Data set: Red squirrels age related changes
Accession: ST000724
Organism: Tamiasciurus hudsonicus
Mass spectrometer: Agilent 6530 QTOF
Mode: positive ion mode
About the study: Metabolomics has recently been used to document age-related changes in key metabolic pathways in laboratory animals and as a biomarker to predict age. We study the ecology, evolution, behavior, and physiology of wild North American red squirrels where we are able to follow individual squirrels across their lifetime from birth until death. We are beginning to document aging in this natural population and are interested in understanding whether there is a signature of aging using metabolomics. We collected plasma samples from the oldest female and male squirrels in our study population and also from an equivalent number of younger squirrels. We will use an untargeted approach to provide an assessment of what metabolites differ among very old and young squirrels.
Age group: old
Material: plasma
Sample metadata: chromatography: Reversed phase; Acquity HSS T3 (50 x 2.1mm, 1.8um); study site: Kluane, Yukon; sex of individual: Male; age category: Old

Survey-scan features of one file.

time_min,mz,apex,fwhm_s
22.88,338.197,4.2e3,3
22.88,730.462,4.1e3,3
22.88,253.650,4.1e3,4
22.88,274.673,3.9e3,3
22.88,629.439,3.8e3,4
22.88,365.269,3.8e3,3
22.88,573.418,3.7e3,4
22.88,780.544,3.7e3,4
22.88,503.366,3.5e3,4
22.88,487.233,3.0e3,8
22.88,566.335,2.9e3,6
22.88,852.546,2.8e3,8
22.89,301.213,9.3e3,5
22.89,393.220,8.9e3,4
22.89,341.202,7.6e3,5
22.89,523.362,6.5e3,4
22.89,399.221,6.0e3,3
22.89,416.226,5.4e3,4
22.89,408.308,5.3e3,5
22.89,425.229,4.4e3,4
22.89,626.455,4.0e3,3
22.89,611.431,3.6e3,11
22.89,616.435,3.4e3,6
22.89,627.446,3.3e3,6
22.89,673.417,3.0e3,4
22.90,351.229,1.6e4,3
22.90,307.264,1.2e4,4
22.90,345.212,1.1e4,5
22.90,471.347,9.2e3,4
22.90,306.275,5.3e3,3
22.90,369.209,5.2e3,3
22.90,375.231,5.1e3,3
22.90,370.216,4.0e3,4
22.90,365.183,3.6e3,4
22.90,617.449,3.5e3,4
22.90,616.424,3.3e3,5
22.90,339.288,3.1e3,3
22.91,363.187,1.2e4,4
22.91,331.258,6.4e3,4
22.91,330.247,1.0e4,8
22.93,213.639,3.0e3,2
22.94,495.345,3.4e3,6
22.94,483.346,2.9e3,7
22.95,563.271,5.4e3,4
22.95,657.430,2.8e3,2
22.96,432.196,6.8e3,4
22.96,905.757,6.2e3,10
22.96,691.495,5.6e3,3
22.96,836.552,4.8e3,3
22.96,471.357,4.5e3,4
22.96,735.524,4.5e3,3
22.96,668.448,4.3e3,4
22.96,181.622,3.5e3,4
22.96,491.367,3.2e3,4
22.96,507.369,3.1e3,5
22.96,858.575,3.0e3,7
22.96,203.053,3.0e3,15
22.96,331.251,2.8e3,3
22.96,868.566,2.8e3,3
22.96,823.576,2.7e3,3
22.96,378.206,1.7e4,4
22.96,283.264,1.5e4,4
22.96,518.325,1.2e4,3
22.96,615.456,1.0e4,3
22.96,367.219,9.6e3,4
22.96,542.325,9.2e3,3
22.96,310.310,8.8e3,2
22.96,613.445,7.9e3,4
22.96,614.442,7.8e3,3
22.96,625.448,6.8e3,2
22.96,337.184,6.7e3,5
22.96,451.242,6.5e3,3
22.96,410.214,5.8e3,3
22.96,384.207,5.7e3,5
22.96,549.380,5.5e3,4
22.96,497.357,5.5e3,3
22.96,780.553,5.4e3,3
22.96,617.473,5.1e3,2
22.96,808.583,4.6e3,3
22.96,646.461,3.5e3,3
22.96,779.544,3.3e3,4
22.96,923.677,3.3e3,3
22.96,832.567,3.1e3,4
22.96,719.571,3.1e3,3
22.96,467.210,3.1e3,2
22.96,265.252,3.0e3,3
22.96,804.550,2.8e3,4
22.97,382.294,1.2e4,3
22.97,368.209,6.3e3,5
22.97,812.543,6.3e3,4
22.97,383.310,5.8e3,5
22.97,828.537,5.6e3,4
22.97,559.416,5.5e3,3
22.97,515.391,4.6e3,3
22.97,806.565,3.4e3,5
22.97,427.338,3.4e3,2
22.97,323.232,2.9e3,3
22.98,647.562,1.4e4,3
22.99,436.806,7.8e3,4
22.99,510.362,7.3e3,2
22.99,57.070,3.2e3,5
23.00,295.679,1.0e4,3
23.00,349.273,5.2e3,6
23.00,389.200,2.8e3,7
23.01,197.152,3.4e3,4
23.01,183.138,3.3e3,3
23.01,453.343,2.8e3,3
23.01,243.210,1.2e4,3
23.01,181.122,5.2e3,3
23.01,186.614,2.9e3,3
23.03,578.421,2.8e3,4
23.05,411.240,3.9e3,6
23.05,350.243,2.9e3,3
23.06,409.238,9.5e3,3
23.06,309.214,4.0e3,4
23.06,423.309,5.4e3,4
23.07,347.228,1.0e4,3
23.07,353.248,4.5e3,3
23.07,174.117,3.6e3,3
23.07,390.223,3.2e3,3
23.08,269.247,5.5e3,4
23.10,671.573,1.1e4,9
23.10,323.254,3.0e3,3
23.11,116.986,5.0e3,12
23.11,167.010,4.1e3,12
23.11,126.987,3.5e3,8
23.12,374.306,3.1e3,4
23.13,311.237,7.4e3,3
23.13,381.221,6.0e3,3
23.13,436.343,5.4e3,3
23.13,362.739,3.6e3,2
23.14,391.286,1.6e4,3
23.14,425.267,1.1e4,3
23.14,182.969,5.8e3,14
23.14,74.097,4.1e3,4
23.14,803.544,3.1e3,2
23.15,783.575,6.7e3,3
23.15,350.239,6.3e3,3
23.15,566.418,4.3e3,4
23.15,416.373,4.0e3,5
23.16,763.605,8.2e3,3
23.16,364.265,4.5e3,2
23.16,357.219,3.5e3,3
23.16,221.154,3.1e3,3
23.17,235.169,9.6e3,3
23.17,269.229,9.3e3,4
23.17,497.365,9.0e3,2
23.17,181.120,7.2e3,3
23.17,496.365,5.6e3,3
23.17,249.183,5.0e3,3
23.17,137.132,3.7e3,3
23.19,401.341,7.3e3,3
23.19,538.420,5.4e3,4
23.20,601.514,3.1e3,8
23.21,369.351,1.0e4,6
23.21,461.364,7.6e3,4
23.21,185.152,4.4e3,4
23.21,199.169,4.0e3,3
23.21,367.333,3.8e3,3
23.21,171.136,3.4e3,3
23.21,169.109,3.4e3,4
23.21,225.184,3.0e3,4
23.21,245.226,1.2e4,4
23.21,580.435,6.9e3,5
23.21,312.292,5.9e3,2
23.21,188.122,5.5e3,4
23.22,456.368,3.4e3,2
23.23,309.243,9.4e3,4
23.23,679.544,5.1e3,3
23.23,411.246,3.8e3,4
23.23,613.446,3.0e3,4
23.24,382.226,1.5e4,4
23.24,607.497,9.9e3,3
23.24,380.226,7.7e3,4
23.24,421.254,7.2e3,4
23.24,384.221,5.7e3,5
23.24,369.234,4.5e3,5
23.24,444.255,4.4e3,3
23.24,812.547,4.1e3,2
23.24,453.256,3.9e3,3
23.24,617.475,3.9e3,4
23.24,790.560,3.7e3,3
23.24,840.572,3.5e3,3
23.24,183.134,3.4e3,4
23.24,546.359,3.2e3,9
23.24,818.583,2.9e3,4
23.25,182.630,7.6e3,4
23.25,324.228,5.5e3,3
23.25,434.210,5.1e3,2
23.25,427.256,4.7e3,4
23.25,439.276,4.5e3,3
23.25,366.228,4.3e3,3
23.25,329.242,3.4e3,4
23.25,398.246,3.1e3,4
23.26,383.234,3.3e3,4
23.26,774.565,2.8e3,5
23.30,383.394,3.5e3,4
23.31,538.387,4.7e3,3
23.31,433.270,3.6e3,3
23.31,408.243,9.1e3,3
